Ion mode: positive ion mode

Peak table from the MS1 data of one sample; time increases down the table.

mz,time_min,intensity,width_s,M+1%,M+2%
182.955,5.47,1.3e1,5,-,-
159.965,5.50,1.2e1,4,-,-
832.152,5.51,4.5e1,3,-,-
744.162,5.51,3.9e1,3,-,-
833.186,5.51,1.5e1,4,-,-
258.879,5.51,7.1e0,4,-,-
112.022,5.51,1.8e1,7,-,-
720.173,5.51,1.2e1,5,-,-
141.962,5.52,4.3e1,20,-,-
331.066,5.52,3.5e1,4,11,-
546.006,5.52,9.1e0,3,-,-
182.985,5.52,7.1e0,5,-,-
145.936,5.53,1.1e1,4,-,-
680.140,5.53,8.3e0,4,-,-
158.005,5.54,3.9e1,23,-,-
130.013,5.54,1.9e1,4,-,-
715.145,5.55,1.2e1,4,-,-
111.984,5.57,2.1e1,9,-,-
801.173,5.57,1.9e1,2,-,-
171.988,5.57,1.2e1,4,-,-
169.981,5.58,1.4e1,3,-,-
112.017,5.59,2.1e1,3,-,-
112.962,5.59,1.0e1,9,-,-
186.955,5.60,4.0e1,7,-,-
112.021,5.62,2.3e1,12,-,-
143.959,5.62,1.0e1,5,-,-
165.985,5.62,6.1e0,7,-,-
468.207,5.63,2.0e1,4,-,-
659.144,5.64,5.3e1,4,-,-
719.174,5.64,3.3e1,3,-,-
660.163,5.64,2.2e1,3,-,-
112.964,5.64,1.5e1,3,-,-
130.009,5.65,2.2e1,9,-,-
115.969,5.65,1.6e1,10,-,-
186.958,5.66,3.9e1,5,-,-
145.929,5.67,1.7e1,3,-,-
143.039,5.67,1.3e1,7,-,-
128.954,5.69,5.5e1,22,-,-
659.118,5.70,1.9e1,3,-,-
112.960,5.70,1.2e1,6,-,-
141.960,5.72,3.6e1,7,-,-
208.942,5.72,1.0e1,4,-,-
149.026,5.72,6.1e0,3,-,-
102.021,5.73,1.9e1,14,-,-
772.161,5.74,1.0e1,4,-,-
156.969,5.74,9.1e0,6,-,-
111.987,5.75,2.0e1,8,-,-
169.971,5.75,1.0e1,3,-,-
331.066,5.78,3.8e1,5,-,-
114.977,5.78,6.3e0,5,-,-
143.044,5.79,1.1e1,11,-,-
116.984,5.79,8.1e0,4,-,-
117.938,5.79,6.5e0,4,-,-
579.094,5.81,5.4e1,5,-,-
139.995,5.81,1.1e1,3,-,-
580.108,5.82,2.5e1,3,-,-
111.992,5.83,1.7e1,6,-,-
169.986,5.83,1.3e1,3,-,-
145.929,5.83,9.7e0,3,-,-
102.093,5.83,5.7e0,4,-,-
112.023,5.86,2.4e1,4,-,-
111.986,5.87,2.4e1,7,-,-
141.961,5.88,3.6e1,4,-,-
115.968,5.89,1.4e1,4,-,-
237.953,5.89,3.3e1,3,-,-
1123.121,5.92,1.0e1,3,-,-
130.011,5.93,2.1e1,19,-,-
171.148,5.93,8.1e0,8,-,-
143.039,5.94,1.2e1,5,-,-
117.944,5.94,1.3e1,4,-,-
112.963,5.94,1.2e1,15,-,-
236.156,5.94,6.1e0,3,-,-
149.948,5.94,6.1e0,4,-,-
1481.281,5.95,1.0e1,4,-,-
1486.277,5.95,8.1e0,3,-,-
158.003,5.96,3.9e1,9,-,-
236.932,5.96,7.5e0,3,-,-
111.523,5.97,6.8e0,5,-,-
114.972,5.99,1.2e1,6,-,-
145.935,5.99,1.0e1,5,-,-
117.959,6.00,1.4e1,3,-,-
143.959,6.01,8.1e0,4,-,-
102.019,6.04,2.1e1,6,-,-
699.138,6.05,4.7e1,3,-,-
115.964,6.05,1.5e1,5,-,-
699.123,6.05,3.0e1,6,-,-
156.972,6.05,1.2e1,6,-,-
775.162,6.07,2.2e1,3,-,-
128.953,6.08,4.9e1,12,-,-
111.986,6.10,2.1e1,6,-,-
169.977,6.10,1.5e1,12,-,-
115.968,6.11,1.5e1,7,-,-
1463.647,6.11,1.3e1,4,-,-
184.983,6.11,7.1e0,4,-,-
186.954,6.11,4.4e1,7,-,-
156.968,6.13,1.3e1,10,-,-
689.156,6.16,2.9e1,4,-,-
141.963,6.18,4.5e1,11,-,-
159.966,6.19,1.5e1,10,-,-
149.950,6.19,9.4e0,4,-,-
1209.546,6.20,6.0e0,5,-,-
171.989,6.21,1.2e1,5,-,-
1466.780,6.21,6.1e0,3,-,-
151.965,6.22,7.1e0,4,-,-
111.524,6.22,8.1e0,12,-,-
129.958,6.24,1.0e1,4,-,-
158.004,6.25,3.6e1,20,-,-
143.043,6.25,1.0e1,4,-,-
142.973,6.25,6.1e0,7,-,-
313.882,6.26,6.0e0,4,-,-
114.976,6.27,1.6e1,4,-,-
111.527,6.27,8.6e0,5,-,-
241.876,6.28,1.1e1,6,-,-
236.930,6.28,7.9e0,4,-,-
689.166,6.30,1.8e1,5,-,-
130.011,6.32,2.0e1,9,-,-
110.023,6.33,2.2e1,8,-,-
613.111,6.33,1.0e1,4,-,-
149.031,6.34,6.1e0,5,-,-
112.958,6.35,1.5e1,4,-,-
176.958,6.36,6.1e0,4,-,-
669.136,6.37,2.0e1,2,-,-
154.992,6.37,1.7e1,16,-,-
145.933,6.37,1.3e1,4,-,-
612.119,6.37,1.0e1,3,-,-
169.983,6.38,1.7e1,7,-,-
102.021,6.39,2.1e1,4,-,-
143.961,6.39,1.0e1,6,-,-
761.180,6.41,2.8e1,3,-,-
141.959,6.43,3.5e1,6,14,-
156.967,6.45,1.5e1,7,-,-
111.525,6.45,7.1e0,6,-,-
241.886,6.47,1.4e1,5,-,-
186.955,6.48,4.4e1,16,-,-
145.930,6.49,1.0e1,5,-,-
419.077,6.49,2.3e1,5,-,-
102.019,6.50,1.7e1,4,-,-
159.968,6.51,1.6e1,4,-,-
186.958,6.52,4.1e1,6,-,-
128.955,6.53,5.3e1,16,-,-
126.965,6.54,6.1e0,5,-,-
141.960,6.55,3.7e1,4,-,-
111.987,6.55,2.7e1,19,-,-
143.043,6.55,1.3e1,6,-,-
208.941,6.55,9.1e0,6,-,-
171.988,6.56,1.4e1,10,-,-
154.987,6.57,1.7e1,4,-,-
145.935,6.57,1.3e1,4,-,-
117.938,6.57,1.1e1,5,-,-
141.965,6.60,3.6e1,3,-,-
169.976,6.60,2.1e1,7,-,-
130.011,6.62,2.0e1,3,-,-
112.962,6.63,1.4e1,5,-,-
729.317,6.64,7.1e0,4,-,-
140.993,6.65,7.2e0,4,-,-
147.969,6.66,6.1e0,5,-,-
142.966,6.66,5.9e0,4,-,-
100.514,6.67,1.5e1,18,-,-
187.966,6.67,6.8e0,5,-,-
236.942,6.71,1.0e1,2,-,-
182.976,6.71,8.9e0,5,-,-
111.986,6.74,2.3e1,7,-,-
1461.417,6.76,7.1e0,4,-,-
130.010,6.79,2.1e1,8,-,-
112.520,6.79,7.4e0,8,-,-
102.020,6.80,2.2e1,4,-,-
117.945,6.80,5.4e0,5,-,-
113.021,6.80,5.4e0,4,-,-
171.992,6.81,1.5e1,3,-,-
117.933,6.82,5.8e0,5,-,-
186.954,6.82,4.3e1,20,-,-
143.958,6.82,1.4e1,14,-,-
111.521,6.83,8.1e0,7,-,-
110.020,6.86,1.8e1,4,-,-
111.525,6.86,9.1e0,5,-,-
111.991,6.87,1.5e1,4,-,-
159.965,6.87,1.1e1,3,-,-
158.005,6.87,3.9e1,7,-,-
141.963,6.88,4.2e1,27,-,-
114.971,6.89,1.3e1,3,-,-
126.964,6.89,6.1e0,4,-,-
143.043,6.90,8.1e0,5,-,-
169.979,6.93,1.9e1,9,-,-
110.023,6.93,2.2e1,14,-,-
184.972,6.93,1.2e1,3,-,-
102.015,6.94,1.3e1,3,-,-
101.072,6.94,8.1e0,5,-,-
140.997,6.96,6.6e0,4,-,-
145.931,6.97,2.1e1,3,-,-
182.973,6.97,1.7e1,3,-,-
117.933,6.97,7.6e0,5,-,-
111.987,7.00,2.4e1,12,-,-
115.968,7.01,2.7e1,18,-,-
258.878,7.01,1.3e1,4,-,-
159.969,7.01,1.1e1,3,-,-
158.001,7.04,4.4e1,10,-,-
186.957,7.04,3.9e1,6,-,-
143.043,7.04,9.1e0,4,-,-
111.963,7.04,5.7e0,5,-,-
110.021,7.05,2.2e1,4,-,-
156.964,7.05,1.3e1,5,-,-
102.020,7.08,2.5e1,9,-,-
145.938,7.08,1.4e1,9,-,-
199.994,7.08,7.1e0,5,-,-
186.954,7.09,4.8e1,8,-,-
330.063,7.09,1.5e1,3,-,-
143.962,7.09,1.4e1,3,-,-
165.986,7.09,6.3e0,4,-,-
158.006,7.10,3.8e1,3,-,-
130.015,7.10,1.7e1,3,-,-
169.981,7.10,1.2e1,3,-,-
154.966,7.10,6.1e0,5,-,-
100.515,7.12,1.7e1,7,-,-
149.132,7.14,3.6e1,5,-,-
143.969,7.14,8.1e0,3,-,-
130.010,7.15,3.0e1,12,-,-
135.117,7.15,1.0e1,5,-,-
159.116,7.15,1.1e1,3,-,-
346.241,7.15,1.1e1,5,-,-
294.208,7.17,5.3e1,4,-,-
374.272,7.17,4.6e1,6,-,-
267.053,7.17,2.3e1,7,-,-
266.052,7.18,5.2e1,5,-,-
111.984,7.18,2.1e1,5,-,-
133.105,7.18,1.8e1,3,-,-
383.132,7.19,5.8e1,6,-,-
352.209,7.19,5.4e1,5,-,-
307.080,7.19,2.9e1,5,-,-
360.251,7.19,2.7e1,4,-,-
712.320,7.19,1.9e1,3,-,-
505.303,7.19,1.7e1,4,-,-
171.111,7.19,1.3e1,3,-,-
258.183,7.19,1.2e1,4,-,-
121.104,7.19,6.3e0,6,-,-
387.129,7.20,1.5e1,5,-,-
102.037,7.20,8.1e0,6,-,-
110.023,7.20,2.1e1,8,-,-
145.926,7.20,7.1e0,4,-,-
102.016,7.21,1.6e1,7,-,-
154.997,7.21,1.6e1,3,-,-
275.876,7.23,6.5e0,4,-,-
126.961,7.24,7.1e0,3,-,-
141.961,7.25,3.5e1,6,-,-
171.991,7.25,1.6e1,7,-,-
143.043,7.25,1.2e1,4,-,-
144.986,7.25,5.9e0,3,-,-
143.037,7.26,7.1e0,4,-,-
208.939,7.26,9.1e0,7,-,-
169.970,7.28,1.0e1,4,-,-
159.965,7.30,1.2e1,6,-,-
117.941,7.31,8.1e0,6,-,-
112.966,7.32,2.1e1,16,-,-
111.992,7.32,1.4e1,5,-,-
112.520,7.32,7.1e0,9,-,-
112.020,7.33,3.3e1,29,-,-
128.955,7.34,5.8e1,47,-,-
171.993,7.34,1.7e1,8,-,-
100.514,7.34,1.7e1,9,-,-
113.019,7.34,9.1e0,4,-,-
145.935,7.35,1.6e1,6,-,-
149.957,7.37,6.1e0,4,-,-
169.979,7.38,1.9e1,13,-,-
143.045,7.38,9.1e0,7,-,-
1463.786,7.38,7.1e0,4,-,-
100.013,7.38,6.1e0,4,-,-
186.955,7.40,4.4e1,4,-,-
303.867,7.40,1.2e1,4,-,-
102.020,7.41,2.5e1,6,-,-
130.010,7.41,2.2e1,3,-,-
243.879,7.41,7.2e0,4,-,-
112.514,7.41,5.8e0,5,-,-
159.967,7.42,1.2e1,8,-,-
111.521,7.42,1.0e1,10,-,-
143.957,7.42,1.4e1,4,-,-
126.960,7.42,8.1e0,3,-,-
112.022,7.43,3.0e1,7,-,-
111.984,7.43,2.6e1,5,-,-
401.159,7.43,9.1e0,5,-,-
115.972,7.44,1.9e1,3,-,-
141.963,7.45,4.7e1,9,-,-
130.014,7.45,1.6e1,3,-,-
112.520,7.47,6.1e0,13,-,-
117.942,7.48,9.3e0,3,-,-
101.079,7.48,7.6e0,2,-,-
102.017,7.49,1.5e1,10,-,-
159.962,7.50,1.5e1,5,-,-
111.522,7.50,8.1e0,10,-,-
112.019,7.51,3.3e1,16,-,-
114.972,7.51,8.1e0,5,-,-
130.010,7.53,2.0e1,5,-,-
102.019,7.53,1.8e1,5,-,-
323.070,7.54,1.7e1,3,-,-
147.115,7.55,1.8e1,5,-,-
156.967,7.56,1.2e1,4,-,-
169.982,7.57,1.7e1,5,-,-
139.991,7.57,1.1e1,2,-,-
111.522,7.58,8.1e0,10,-,-
301.236,7.59,9.1e0,4,-,-
348.252,7.60,1.8e1,4,-,-
143.039,7.60,1.1e1,6,-,-
266.052,7.61,5.3e1,7,-,-
159.117,7.61,2.5e1,7,-,-
149.137,7.62,5.5e1,6,-,-
278.213,7.62,3.1e1,2,-,-
717.346,7.62,3.1e1,5,-,-
151.111,7.62,1.1e1,5,-,-
362.267,7.63,3.0e1,4,-,-
100.512,7.63,1.3e1,13,-,-
107.091,7.63,6.5e0,6,-,-
121.098,7.65,1.1e1,3,-,-
115.971,7.66,2.2e1,5,-,-
139.991,7.66,1.3e1,4,-,-
137.135,7.67,1.8e1,3,-,-
169.978,7.68,1.3e1,5,-,-
130.008,7.69,1.6e1,5,-,-
159.965,7.69,1.5e1,6,-,-
107.089,7.70,7.1e0,4,-,-
309.089,7.70,1.8e1,4,-,-
119.090,7.71,2.8e1,6,-,-
156.971,7.71,1.5e1,4,-,-
105.074,7.71,1.3e1,5,-,-
239.059,7.71,1.2e1,3,-,-
237.143,7.72,3.3e1,5,-,-
310.076,7.72,2.1e1,3,-,-
280.087,7.72,1.9e1,4,-,-
135.120,7.72,1.8e1,5,-,-
253.096,7.72,6.1e0,4,-,-
159.962,7.73,1.1e1,6,-,-
139.995,7.75,1.8e1,10,-,-
141.962,7.78,4.3e1,17,-,-
143.041,7.78,1.1e1,5,-,-
149.959,7.78,6.1e0,3,-,-
165.983,7.79,6.1e0,7,-,-
117.967,7.80,6.1e0,7,-,-
111.988,7.82,2.5e1,10,-,-
159.966,7.84,2.0e1,8,-,-
154.994,7.86,2.2e1,4,-,-
101.511,7.86,7.1e0,2,-,-
130.010,7.86,2.1e1,8,-,-
139.988,7.86,1.7e1,3,-,-
115.969,7.87,1.9e1,10,-,-
129.963,7.88,6.5e0,5,-,-
186.958,7.89,4.9e1,4,-,-
145.929,7.89,1.0e1,4,-,-
158.005,7.90,4.3e1,28,-,-
117.939,7.90,9.1e0,5,-,-
680.223,7.91,1.3e1,4,-,-
112.522,7.91,1.0e1,6,-,-
531.269,7.92,1.7e1,3,-,-
110.022,7.93,2.6e1,41,-,-
639.190,7.94,1.9e1,4,-,-
607.269,7.95,1.9e1,7,-,-
147.966,7.95,9.1e0,3,-,-
143.042,7.95,9.1e0,3,-,-
137.971,7.95,7.1e0,3,-,-
102.023,7.96,1.5e1,6,-,-
568.291,7.97,1.6e1,3,-,-
485.270,7.97,1.2e1,4,-,-
551.254,7.97,1.2e1,4,-,-
638.196,7.98,4.8e1,5,-,-
141.963,7.98,4.6e1,11,-,-
110.024,7.98,2.1e1,10,-,-
171.998,7.98,1.0e1,8,-,-
111.992,7.99,1.9e1,6,-,-
111.526,7.99,1.3e1,7,-,-
171.154,7.99,6.1e0,9,-,-
186.954,8.00,3.7e1,4,-,-
131.969,8.00,9.1e0,7,-,-
117.963,8.00,5.4e0,5,-,-
130.013,8.02,2.1e1,6,-,-
145.928,8.03,1.0e1,8,-,-
1463.812,8.04,6.1e0,4,-,-
184.979,8.05,8.3e0,4,-,-
112.961,8.07,1.6e1,4,-,-
154.992,8.07,1.5e1,3,-,-
100.515,8.07,1.4e1,7,-,-
102.105,8.08,6.1e0,4,-,-
186.958,8.08,4.6e1,6,-,-
187.955,8.10,7.1e0,9,-,-
101.078,8.10,6.1e0,5,-,-
186.952,8.14,3.9e1,6,-,-
102.022,8.14,2.2e1,4,-,-
140.960,8.14,1.1e1,5,-,-
128.955,8.15,5.2e1,39,-,-
143.959,8.15,1.6e1,7,-,-
102.018,8.15,1.6e1,17,-,-
149.025,8.15,1.0e1,4,-,-
144.987,8.15,6.1e0,2,-,-
241.872,8.17,1.1e1,3,-,-
115.970,8.18,2.3e1,18,-,-
130.010,8.19,2.2e1,13,-,-
126.968,8.19,6.1e0,6,-,-
186.961,8.20,3.8e1,4,-,-
141.962,8.21,4.5e1,10,-,-
186.955,8.22,4.7e1,10,-,-
100.512,8.24,1.4e1,7,-,-
114.972,8.25,1.0e1,13,-,-
143.044,8.27,8.1e0,5,-,-
110.022,8.28,2.9e1,23,-,-
102.020,8.28,1.9e1,6,-,-
